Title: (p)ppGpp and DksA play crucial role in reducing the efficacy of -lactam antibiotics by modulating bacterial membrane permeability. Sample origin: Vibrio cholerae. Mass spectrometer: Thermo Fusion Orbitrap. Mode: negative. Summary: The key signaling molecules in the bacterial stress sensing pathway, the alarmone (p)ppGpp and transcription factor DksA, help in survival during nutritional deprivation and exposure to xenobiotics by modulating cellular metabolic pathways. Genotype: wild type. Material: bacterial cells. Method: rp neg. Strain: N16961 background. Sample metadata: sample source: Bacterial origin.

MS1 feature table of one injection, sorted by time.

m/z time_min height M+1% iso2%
308.959 1.38 1.1e4 - -
189.932 1.38 1.1e4 - -
256.004 1.38 8.9e3 - -
333.982 1.38 8.7e3 - -
307.080 1.38 8.2e3 - -
274.917 1.38 8.0e3 - -
240.924 1.38 7.1e3 - -
153.900 1.38 7.0e3 - -
283.999 1.38 6.3e3 - -
350.859 1.38 4.9e3 - -
90.774 1.38 4.2e3 - -
166.015 1.38 3.5e3 - -
312.953 1.41 3.4e4 - -
342.878 1.41 2.7e4 - -
284.863 1.41 2.7e4 - -
282.866 1.41 2.5e4 - -
292.895 1.41 2.1e4 - -
179.983 1.41 2.1e4 - -
267.955 1.41 2.0e4 - -
148.919 1.41 1.8e4 - -
251.983 1.41 1.7e4 - -
197.890 1.41 1.6e4 - -
284.958 1.41 1.6e4 - -
269.956 1.41 1.4e4 - -
215.017 1.41 1.2e4 - -
302.924 1.41 1.1e4 - -
303.936 1.41 9.5e3 - -
242.888 1.41 9.4e3 - -
286.861 1.41 8.9e3 - -
380.940 1.41 7.9e3 - -
247.897 1.41 7.9e3 - -
328.059 1.41 7.5e3 - -
352.906 1.41 7.4e3 - -
362.935 1.41 7.2e3 - -
257.926 1.41 6.3e3 - -
377.844 1.41 5.6e3 - -
325.987 1.41 5.5e3 - -
262.912 1.41 5.4e3 - -
335.943 1.41 5.4e3 - -
211.914 1.41 4.7e3 - -
447.029 1.41 4.2e3 - -
278.853 1.41 4.1e3 - -
384.033 1.44 2.7e4 16 -
452.020 1.44 8.0e3 - -
199.887 1.44 7.2e3 - -
246.955 1.44 6.0e3 - -
236.999 1.44 6.0e3 - -
554.834 1.44 5.5e3 - -
240.049 1.44 5.0e3 - -
186.934 1.44 4.5e3 - -
232.008 1.44 4.1e3 - -
246.865 1.44 4.0e3 - -
528.955 1.44 3.7e3 - -
245.947 1.47 3.2e4 - -
194.924 1.47 2.2e4 - -
554.078 1.47 1.1e4 - -
157.967 1.47 4.6e3 - -
216.880 1.50 1.5e4 - -
273.121 1.50 1.3e4 - -
348.859 1.50 1.2e4 - -
103.920 1.50 1.1e4 - -
184.955 1.50 7.7e3 - -
194.989 1.50 7.3e3 - -
228.905 1.50 5.8e3 - -
201.957 1.50 4.7e3 - -
168.836 1.50 4.2e3 - -
163.040 1.50 4.0e3 - -
189.861 1.50 3.7e3 - -
338.859 1.50 3.5e3 - -
274.859 1.50 2.7e3 - -
90.993 1.53 1.6e4 - -
91.014 1.53 1.6e4 - -
226.909 1.53 1.1e4 - -
237.930 1.53 1.0e4 - -
362.876 1.53 9.1e3 - -
303.120 1.53 7.8e3 - -
102.933 1.53 6.9e3 - -
159.887 1.53 4.5e3 - -
182.919 1.53 4.2e3 - -
212.885 1.53 4.0e3 - -
388.891 1.53 3.7e3 - -
245.895 1.56 1.9e4 - -
241.899 1.56 1.4e4 - -
198.936 1.56 1.1e4 - -
99.926 1.56 1.1e4 - -
199.899 1.56 9.9e3 - -
145.942 1.56 7.8e3 - -
119.907 1.56 5.7e3 - -
213.002 1.59 2.9e4 - -
161.045 1.59 2.2e4 - -
248.979 1.59 1.6e4 - -
287.942 1.59 1.3e4 - -
348.977 1.59 1.1e4 - -
297.979 1.59 1.1e4 - -
292.945 1.59 1.0e4 - -
261.942 1.59 9.4e3 - -
260.983 1.59 8.9e3 - -
285.942 1.59 7.1e3 - -
148.939 1.59 7.1e3 - -
502.847 1.59 7.0e3 - -
